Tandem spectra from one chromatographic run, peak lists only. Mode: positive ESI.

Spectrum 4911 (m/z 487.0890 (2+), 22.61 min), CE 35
[287.1360|1.00 405.9261|0.19 524.9330|0.17 521.0341|0.15 506.9083|0.15 811.0906|0.14 522.9821|0.10 397.0935|0.10 687.0491|0.06 519.8016|0.05 646.9113|0.05 361.0193|0.05 524.0952|0.05 147.1421|0.04 810.3828|0.04 522.2159|0.03 288.1416|0.03 471.8606|0.03]

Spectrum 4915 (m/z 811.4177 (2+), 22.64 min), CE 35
[736.3930|1.00 737.0355|0.83 680.0960|0.81 788.1171|0.29 1164.5547|0.28 722.6576|0.22 666.0607|0.22 1165.5681|0.18 801.7332|0.13 1221.5581|0.11 793.1717|0.11 681.0181|0.10 1065.4972|0.10 728.0461|0.08 788.9700|0.07 1066.5472|0.07 794.1131|0.06 1166.5452|0.06 1222.5505|0.06 994.4395|0.06 723.6404|0.05 308.2431|0.04]

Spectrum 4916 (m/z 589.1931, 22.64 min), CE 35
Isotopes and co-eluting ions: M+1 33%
[559.1823|1.00 323.1263|0.50 311.2198|0.44 541.1565|0.26 523.1916|0.24 401.2410|0.12 505.1265|0.11 335.2152|0.10 558.5382|0.09 347.1798|0.07 377.2307|0.07 291.1515|0.06 229.1224|0.06 417.1010|0.06 419.1478|0.05 279.2172|0.05 341.2695|0.05 365.1238|0.05 241.2601|0.04 333.2928|0.03 435.0559|0.03 437.1722|0.03]

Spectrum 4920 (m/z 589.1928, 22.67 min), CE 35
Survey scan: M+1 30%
[559.0181|1.00 323.1270|0.48 311.1259|0.38 541.0920|0.23 523.0670|0.22 505.0532|0.12 401.1041|0.11 335.1489|0.11 347.1750|0.07 291.0895|0.06 419.1968|0.06 377.0784|0.05 353.1930|0.05 417.0826|0.04 229.1701|0.04 365.1396|0.04 325.2468|0.04 279.1390|0.04 341.1365|0.04 434.9971|0.03 383.2480|0.03 571.1406|0.03]

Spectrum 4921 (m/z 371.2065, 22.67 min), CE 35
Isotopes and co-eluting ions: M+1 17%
[209.1472|1.00 355.1428|0.49 353.0646|0.30 151.1314|0.14 325.0129|0.10 165.1999|0.05 356.0860|0.05 354.1847|0.05 193.1893|0.04 342.9796|0.04 339.0191|0.03]

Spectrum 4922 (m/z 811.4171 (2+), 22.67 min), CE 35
[736.5649|1.00 680.0671|0.52 1164.5594|0.19 788.1102|0.19 737.5047|0.19 722.6558|0.16 666.1036|0.13 681.0286|0.10 1165.5696|0.09 1065.5002|0.08 793.5999|0.07 1221.5720|0.07 801.7986|0.06 727.6827|0.05 1222.6139|0.05 994.4827|0.04 1066.5846|0.04 792.9443|0.04 788.9957|0.04]

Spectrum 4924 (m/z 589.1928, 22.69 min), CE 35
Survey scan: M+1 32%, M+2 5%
[559.1052|1.00 323.1769|0.45 311.1268|0.34 541.1703|0.26 523.1596|0.20 505.1688|0.12 401.0943|0.11 335.2089|0.10 419.2190|0.07 347.2772|0.07 365.2289|0.06 291.2298|0.06 341.0112|0.06 377.1450|0.04 417.1622|0.04 353.2550|0.04 229.0927|0.03 325.2457|0.03 251.1444|0.03 175.0568|0.03 279.0989|0.03 315.2118|0.03]

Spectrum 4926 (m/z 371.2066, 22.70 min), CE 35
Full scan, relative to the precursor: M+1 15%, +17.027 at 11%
[355.0770|1.00 209.1873|0.75 352.9734|0.32 151.0841|0.17 325.0349|0.14 343.1035|0.13 362.7260|0.04 281.1800|0.04 357.2858|0.03]

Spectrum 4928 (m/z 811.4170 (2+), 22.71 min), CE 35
[736.5992|1.00 680.4890|0.27 679.8444|0.27 737.5685|0.20 788.0662|0.17 1164.5350|0.16 722.6534|0.15 666.1015|0.13 1165.5326|0.10 793.5720|0.07 1221.5638|0.07 788.9138|0.07 1065.4725|0.06 727.8853|0.06 801.7550|0.05 994.4775|0.04 666.9734|0.04 723.5576|0.04 1222.5964|0.04 1066.4429|0.03 1166.6216|0.03]

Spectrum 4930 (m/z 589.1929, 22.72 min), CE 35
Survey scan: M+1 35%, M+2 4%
[559.0233|1.00 323.1311|0.42 311.2203|0.40 541.1144|0.25 523.1506|0.22 401.2320|0.11 505.2030|0.10 335.2497|0.10 347.1399|0.08 419.1768|0.06 291.1879|0.06 340.9522|0.05 279.1880|0.05 353.0857|0.04 365.1962|0.04 325.3020|0.04 377.1942|0.04 435.0670|0.04 229.1563|0.03 333.1345|0.03]

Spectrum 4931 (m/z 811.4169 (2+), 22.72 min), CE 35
[736.6081|1.00 680.0563|0.47 788.0939|0.19 1164.5215|0.16 737.5561|0.13 722.6813|0.13 681.0834|0.09 666.1125|0.09 1165.5195|0.08 793.5870|0.07 801.6775|0.07 728.1966|0.07 1065.4443|0.06 1221.5673|0.06 994.3887|0.05 1066.5005|0.04 1222.6816|0.04 1166.4606|0.04 788.8801|0.03]

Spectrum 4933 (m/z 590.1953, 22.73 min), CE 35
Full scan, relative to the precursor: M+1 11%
[559.0984|1.00 323.0851|0.34 311.0909|0.22 541.0626|0.17 523.0648|0.16 560.1454|0.15 575.1459|0.14 424.0272|0.12 505.2717|0.08 571.1660|0.06 542.0527|0.06 335.2496|0.06 401.2062|0.05 340.9661|0.05 381.9058|0.05 365.1687|0.05 325.2397|0.05 291.0432|0.05 312.1244|0.04 428.1813|0.04 347.0583|0.04 419.3065|0.04]

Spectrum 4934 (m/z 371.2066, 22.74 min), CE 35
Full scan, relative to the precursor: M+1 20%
[209.1579|1.00 355.0688|0.86 353.1064|0.32 325.0247|0.18 338.8160|0.05 342.9108|0.05 191.0089|0.04 165.2037|0.04 361.7789|0.03 327.2078|0.03]

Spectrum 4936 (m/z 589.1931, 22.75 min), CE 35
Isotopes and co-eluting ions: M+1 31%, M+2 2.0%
[559.1660|1.00 323.0810|0.47 311.1902|0.41 523.0806|0.24 541.2011|0.23 401.1634|0.15 505.2079|0.10 335.1976|0.10 347.2161|0.08 291.1705|0.08 558.5533|0.07 365.2040|0.07 419.2267|0.07 377.1789|0.06 341.1495|0.05 229.1190|0.05 325.2391|0.04 279.0230|0.04 353.1650|0.04 571.1746|0.03 379.1324|0.03 251.2175|0.03]

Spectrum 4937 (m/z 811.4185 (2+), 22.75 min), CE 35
[736.5743|1.00 680.1277|0.53 737.6185|0.21 1164.6052|0.17 788.0878|0.17 666.0430|0.13 722.6044|0.12 1165.5842|0.11 793.1667|0.08 1065.5095|0.07 681.0621|0.07 1221.5195|0.07 801.7000|0.06 793.9885|0.05 994.4094|0.05 789.0318|0.05 1066.5737|0.05 1222.6263|0.04 667.0522|0.04 723.5977|0.04 1166.5173|0.04 308.2516|0.03]

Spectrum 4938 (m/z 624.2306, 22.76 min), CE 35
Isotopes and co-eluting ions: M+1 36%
[588.9063|1.00 559.0580|0.96 541.0568|0.23 523.1212|0.18 311.0928|0.16 323.1902|0.12 588.2123|0.09 341.0121|0.06 411.2526|0.05 505.1707|0.04 325.2651|0.04 551.0302|0.04]

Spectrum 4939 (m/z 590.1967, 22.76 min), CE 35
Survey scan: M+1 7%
[559.1285|1.00 560.1695|0.41 323.1172|0.33 541.1310|0.24 311.2593|0.22 424.0195|0.20 324.1571|0.17 575.1602|0.15 522.9937|0.14 524.1867|0.11 335.2299|0.10 542.0140|0.10 312.1137|0.08 347.1642|0.08 401.1682|0.07 365.1655|0.07 571.4720|0.07 417.0568|0.07 419.0857|0.07 279.0789|0.07 428.1548|0.07 427.1835|0.07]

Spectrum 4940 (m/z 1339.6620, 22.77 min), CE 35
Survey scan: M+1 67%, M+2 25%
[964.4528|1.00]

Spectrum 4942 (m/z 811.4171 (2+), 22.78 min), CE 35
[736.5844|1.00 680.4816|0.30 679.8223|0.28 737.5334|0.20 1164.5410|0.15 788.5622|0.14 1165.5181|0.12 722.6685|0.11 787.8262|0.09 665.9041|0.08 793.2019|0.07 1221.5291|0.07 1065.4663|0.06 666.6348|0.06 1222.6130|0.05 1066.4772|0.05 1166.5715|0.05 994.3829|0.04 794.1640|0.04 802.0791|0.04 727.7734|0.04 723.4767|0.03]

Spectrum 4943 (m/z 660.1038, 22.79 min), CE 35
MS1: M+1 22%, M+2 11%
[530.9656|1.00 219.0456|0.13 585.0550|0.10 427.9821|0.07]

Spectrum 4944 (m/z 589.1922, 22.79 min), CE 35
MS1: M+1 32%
[559.1004|1.00 323.2162|0.42 311.1505|0.37 541.0646|0.30 523.0349|0.26 505.1548|0.15 401.1801|0.12 335.2398|0.09 419.1443|0.07 377.1930|0.07 291.1812|0.06 365.0512|0.06 229.1446|0.06 347.1947|0.06 571.1967|0.05 575.0589|0.04 341.0834|0.04 325.2471|0.04 353.0733|0.04 333.3563|0.04 251.3096|0.03 435.0810|0.03]

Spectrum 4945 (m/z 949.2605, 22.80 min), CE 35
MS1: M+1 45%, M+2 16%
[777.1634|1.00 901.0392|0.91 931.3195|0.71 786.3930|0.52 919.4891|0.48 934.5367|0.40 787.2451|0.38 754.1882|0.32 640.7444|0.27 711.7835|0.26 722.1335|0.24 644.0703|0.24 410.0447|0.23 750.7859|0.22 930.1824|0.21 623.0656|0.21 395.0725|0.20 888.8850|0.20 828.7862|0.20 877.2757|0.18 641.3614|0.18 382.9711|0.18]

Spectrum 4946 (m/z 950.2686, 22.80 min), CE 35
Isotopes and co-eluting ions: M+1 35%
[916.4012|1.00 929.5359|0.88 932.1548|0.61 917.2535|0.59 651.0192|0.51 848.2236|0.44 427.0353|0.42 575.0871|0.40 901.4866|0.40 456.2371|0.38 792.7930|0.38 800.1146|0.37 683.6237|0.31 625.4086|0.31 377.3210|0.29 786.3513|0.29 834.5345|0.28 701.6251|0.28 593.0980|0.25 383.2318|0.24 884.5889|0.24 312.1237|0.23]

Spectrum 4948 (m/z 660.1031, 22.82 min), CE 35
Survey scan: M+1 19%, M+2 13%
[530.9618|1.00 585.0893|0.12 219.1222|0.12 428.0123|0.07]

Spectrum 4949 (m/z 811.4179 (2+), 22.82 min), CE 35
[736.6063|1.00 680.1237|0.46 737.5809|0.19 788.2260|0.16 1164.5402|0.15 666.0464|0.10 1165.5173|0.08 723.1055|0.07 1065.4591|0.07 681.0582|0.07 722.3875|0.06 1221.6385|0.06 793.5858|0.06 801.7798|0.05 1066.5106|0.04 727.7863|0.03 789.0274|0.03 1222.5938|0.03 1166.6376|0.03]

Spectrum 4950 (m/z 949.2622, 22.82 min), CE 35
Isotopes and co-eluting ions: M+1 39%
[786.9563|1.00 883.2489|0.86 903.8722|0.79 894.4658|0.71 931.2840|0.64 908.5674|0.64 917.0266|0.60 641.1509|0.51 930.2535|0.46 844.3940|0.46 874.8189|0.41 696.4448|0.34 901.4656|0.32 622.8385|0.29 919.3243|0.28 863.2432|0.28 766.1874|0.26 539.2317|0.24 859.0688|0.23 599.3214|0.23 679.0753|0.22 593.1573|0.21]

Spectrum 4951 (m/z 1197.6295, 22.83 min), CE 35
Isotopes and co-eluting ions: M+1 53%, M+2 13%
[1111.2068|1.00 1096.8639|0.97 1149.4778|0.55 948.8093|0.47 1054.5321|0.37 1021.0851|0.33 742.1509|0.27]

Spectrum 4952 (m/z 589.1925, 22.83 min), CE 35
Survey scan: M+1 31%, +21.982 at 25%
[559.0191|1.00 311.1402|0.37 323.2447|0.30 541.1089|0.25 505.2361|0.18 523.0019|0.16 571.0320|0.16 575.1211|0.15 401.1208|0.11 335.0590|0.08 291.2101|0.07 417.1260|0.07 229.0912|0.07 347.2132|0.06 529.0877|0.06 377.1940|0.05 427.2853|0.05 321.3344|0.05 544.8757|0.05 361.2057|0.05 341.0505|0.04 279.1279|0.04]

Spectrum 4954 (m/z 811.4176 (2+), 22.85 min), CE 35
[736.5795|1.00 680.4935|0.29 679.8287|0.26 737.4877|0.21 788.0680|0.16 1164.6147|0.16 722.5504|0.14 666.0754|0.13 1165.6240|0.09 1221.6533|0.08 1065.5906|0.07 793.1738|0.06 801.5605|0.06 794.0167|0.06 789.0462|0.06 1222.6599|0.04 1166.6077|0.04 723.4977|0.04 727.7254|0.04 1066.6190|0.04 994.3011|0.03 666.9987|0.03]

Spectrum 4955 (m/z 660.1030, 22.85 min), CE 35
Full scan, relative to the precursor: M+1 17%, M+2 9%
[531.0187|1.00 219.1510|0.12 585.0261|0.10 428.0666|0.06]

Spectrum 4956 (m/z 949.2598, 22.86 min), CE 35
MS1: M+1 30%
[856.0931|1.00 908.6411|0.85 865.0117|0.81 787.0742|0.62 456.3997|0.60 643.8296|0.54 593.4374|0.52 287.0771|0.50 917.2283|0.49 786.2612|0.45 683.0026|0.44 918.8719|0.42 895.3234|0.38 904.8174|0.38 543.1997|0.33 750.5106|0.33 834.6569|0.30 584.9651|0.29 930.8240|0.28 393.1883|0.28 700.6762|0.27 406.3904|0.24]

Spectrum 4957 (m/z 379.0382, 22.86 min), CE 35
[310.9705|1.00 309.9837|0.33]

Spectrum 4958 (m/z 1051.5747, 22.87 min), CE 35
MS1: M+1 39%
[538.2903|1.00 985.3601|0.80 754.9175|0.56 463.0718|0.47 867.5939|0.46 709.5231|0.45 1039.7858|0.43 905.8915|0.40 401.6503|0.31 958.3584|0.30 889.4307|0.30 711.0602|0.28 837.1675|0.25 888.4855|0.23 845.4343|0.21 871.0012|0.20 947.2316|0.19 991.6760|0.16 993.9078|0.16 619.4141|0.13 320.1968|0.12 1038.2957|0.11]

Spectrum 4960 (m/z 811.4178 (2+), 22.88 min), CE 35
[736.6028|1.00 680.1254|0.52 737.4678|0.18 1164.5615|0.16 788.1185|0.16 722.6666|0.12 666.0268|0.12 1165.5688|0.10 1065.4980|0.08 681.0921|0.08 1221.6267|0.07 801.6943|0.07 793.5972|0.07 727.7618|0.06 1066.5341|0.04 1222.5922|0.04 1166.6108|0.04 994.4288|0.04 723.6671|0.04 788.9698|0.03]

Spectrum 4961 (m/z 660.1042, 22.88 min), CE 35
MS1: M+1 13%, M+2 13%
[530.9868|1.00 219.1750|0.13 585.0811|0.12 427.9333|0.06]

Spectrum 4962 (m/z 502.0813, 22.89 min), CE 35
[412.9835|1.00]

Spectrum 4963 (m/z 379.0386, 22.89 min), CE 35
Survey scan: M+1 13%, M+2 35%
[310.9706|1.00 309.9931|0.36]

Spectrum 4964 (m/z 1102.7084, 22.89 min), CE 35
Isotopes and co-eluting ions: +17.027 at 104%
[666.3788|1.00 665.2797|0.96 1084.6816|0.42 647.2447|0.35 648.3984|0.31 1044.4486|0.24 1083.7550|0.19 486.3434|0.18 892.3734|0.16 485.3780|0.15 607.4036|0.11 339.2281|0.09 487.3401|0.09 971.5194|0.08 1043.1404|0.07 599.3478|0.07 874.6312|0.06 893.2744|0.06 608.2887|0.06 970.3932|0.05 989.5054|0.05 891.1530|0.05]

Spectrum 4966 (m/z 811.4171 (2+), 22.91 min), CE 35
[736.3575|1.00 737.1624|0.90 680.5178|0.51 679.8181|0.44 1164.5554|0.31 788.1592|0.28 722.6601|0.23 1165.4845|0.21 793.1657|0.13 1065.4019|0.12 666.5316|0.12 1221.5546|0.11 727.8487|0.11 801.6749|0.10 788.9860|0.10 665.8040|0.10 1166.6062|0.08 1222.5371|0.08 994.4684|0.08 794.1923|0.07 1066.4971|0.06 681.3699|0.06]

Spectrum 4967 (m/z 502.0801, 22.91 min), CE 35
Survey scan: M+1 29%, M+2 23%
[412.9973|1.00]

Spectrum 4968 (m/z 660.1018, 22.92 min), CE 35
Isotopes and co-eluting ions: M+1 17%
[530.9988|1.00 585.1135|0.12 219.1497|0.10 427.9218|0.08 348.1644|0.03]

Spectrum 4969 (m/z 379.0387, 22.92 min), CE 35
[310.9947|1.00 310.0052|0.34]

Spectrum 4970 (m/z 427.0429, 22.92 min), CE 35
[410.9673|1.00 412.0674|0.13 278.2213|0.10 408.3008|0.06 409.2087|0.06 382.9680|0.06 341.0033|0.04 397.1248|0.04 380.9940|0.03]

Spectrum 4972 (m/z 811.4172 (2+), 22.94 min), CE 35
[736.9012|1.00 736.2966|0.97 680.0743|0.96 1164.5486|0.35 788.1054|0.34 722.6465|0.32 737.5235|0.31 666.0975|0.28 1165.5337|0.19 680.9849|0.14 1221.5588|0.14 801.7438|0.14 1065.4347|0.13 793.5201|0.11 727.6914|0.10 1222.5476|0.10 728.6282|0.08 789.0436|0.07 994.3660|0.07 1166.4688|0.06 1066.4224|0.06 667.1210|0.06]

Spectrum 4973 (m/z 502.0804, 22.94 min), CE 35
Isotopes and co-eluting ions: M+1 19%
[412.9875|1.00]

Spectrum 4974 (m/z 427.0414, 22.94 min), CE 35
[410.9225|1.00 412.0161|0.09 395.0871|0.07 383.1085|0.06 277.9937|0.06 408.9492|0.05 381.1272|0.04 338.2740|0.03 351.1606|0.03]

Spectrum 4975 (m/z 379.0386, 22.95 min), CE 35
[310.9848|1.00 310.0054|0.36]

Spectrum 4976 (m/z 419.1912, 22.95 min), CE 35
[378.1636|1.00 257.0793|0.87 401.0515|0.75 407.4753|0.57 406.3403|0.54 239.1376|0.46 396.4593|0.38 404.1001|0.38 391.0785|0.37 372.8941|0.28 337.3369|0.27 403.2150|0.23 374.0311|0.19 299.1590|0.19 397.8554|0.14 409.7234|0.13 335.3400|0.13 369.1202|0.12 367.1267|0.12 329.0079|0.12 383.8504|0.11 377.3585|0.10]

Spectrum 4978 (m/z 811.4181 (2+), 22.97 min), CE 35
[736.5685|1.00 680.0947|0.49 788.1041|0.20 737.5067|0.18 1164.5129|0.16 722.6569|0.14 793.4305|0.11 1165.4658|0.10 666.7040|0.09 681.0054|0.09 665.7609|0.08 1065.4187|0.07 1221.5726|0.07 801.7134|0.07 1222.4890|0.04 994.6122|0.04 789.0402|0.03 728.1321|0.03]

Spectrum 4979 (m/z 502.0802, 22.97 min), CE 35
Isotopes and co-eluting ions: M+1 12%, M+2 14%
[413.0316|1.00]

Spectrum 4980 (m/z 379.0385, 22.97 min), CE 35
[311.0090|1.00 310.0134|0.36]

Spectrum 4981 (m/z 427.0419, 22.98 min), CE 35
[411.0450|1.00 278.1720|0.21 412.2297|0.19 409.2116|0.11 394.9698|0.06 408.0871|0.05 279.1408|0.04 399.0114|0.03 391.2320|0.03 418.0630|0.03 306.7988|0.03 396.2179|0.03]

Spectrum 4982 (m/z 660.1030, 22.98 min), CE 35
[531.0619|1.00 584.9810|0.10 427.9741|0.08 219.1160|0.06]

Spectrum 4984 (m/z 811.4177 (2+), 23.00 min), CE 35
[736.5739|1.00 679.8564|0.32 680.5258|0.25 737.4780|0.18 1164.5227|0.17 788.0924|0.17 666.0662|0.13 722.5595|0.13 1165.5439|0.10 801.7226|0.09 1065.4688|0.08 1221.5576|0.07 789.0444|0.07 727.7106|0.06 793.5585|0.05 994.5317|0.04 1066.4568|0.04 1222.5634|0.04 1166.6814|0.04 792.7498|0.04]

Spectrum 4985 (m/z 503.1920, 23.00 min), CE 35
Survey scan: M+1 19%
[413.9955|1.00 323.1176|0.82 175.1158|0.30 412.9819|0.28 325.1701|0.23 311.0858|0.23 341.1135|0.13 163.0161|0.07 161.0211|0.07 291.2179|0.06 485.1150|0.06 217.2363|0.03 374.1771|0.03]

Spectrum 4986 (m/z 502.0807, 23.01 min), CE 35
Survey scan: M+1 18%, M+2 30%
[413.0129|1.00]

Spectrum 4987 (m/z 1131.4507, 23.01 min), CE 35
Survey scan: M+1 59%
[774.9739|1.00 807.2570|0.93 1099.2450|0.67 969.2584|0.64 1088.6782|0.60 757.4679|0.56 613.4913|0.52 645.2088|0.51 1061.3868|0.40 1115.6801|0.37 937.2948|0.18 595.2985|0.17 1008.3131|0.16 478.0143|0.16 775.6113|0.16 669.3381|0.16 1113.4642|0.16 1045.9883|0.15 652.7207|0.13 962.4688|0.13 796.2961|0.12 942.9315|0.11]

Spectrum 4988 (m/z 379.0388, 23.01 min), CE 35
[310.9872|1.00 309.9464|0.35]

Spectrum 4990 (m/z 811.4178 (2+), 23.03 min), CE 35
[736.5900|1.00 680.5134|0.30 679.8135|0.25 737.5197|0.19 788.0287|0.16 666.0491|0.14 1164.5321|0.14 1165.5635|0.11 723.0231|0.09 1065.4132|0.09 722.3294|0.07 793.6644|0.06 789.0589|0.06 727.9528|0.06 1221.5493|0.06 1222.6460|0.06 801.6578|0.05 994.4949|0.04 1066.5367|0.04 1166.5825|0.03]

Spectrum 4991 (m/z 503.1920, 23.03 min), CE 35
[414.0512|1.00 323.1143|0.68 412.9944|0.27 175.0616|0.21 325.2443|0.21 311.2021|0.21 341.0445|0.10 291.2303|0.08 161.0423|0.06 485.0184|0.06 163.0753|0.05 201.1758|0.04]

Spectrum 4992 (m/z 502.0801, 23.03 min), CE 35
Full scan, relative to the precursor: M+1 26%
[413.0555|1.00]

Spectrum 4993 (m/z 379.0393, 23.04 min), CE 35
[311.0044|1.00 310.0016|0.35]

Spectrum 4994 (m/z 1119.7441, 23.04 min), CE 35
[1044.1208|1.00 795.3108|0.43 1086.9233|0.36 992.3698|0.23 742.8521|0.17 665.9254|0.13 547.3602|0.12 883.1343|0.12 1013.3297|0.09 343.0727|0.09 1094.8840|0.09 925.5018|0.08 1004.6934|0.07 484.8550|0.05 872.4199|0.05]

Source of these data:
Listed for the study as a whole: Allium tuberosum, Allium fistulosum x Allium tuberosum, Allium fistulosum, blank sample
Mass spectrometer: LTQ-FT (Thermo Fisher Scientific)
This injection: tissue: leaf; cultivar: Nissatonegi; organism: Allium fistulosum
Study: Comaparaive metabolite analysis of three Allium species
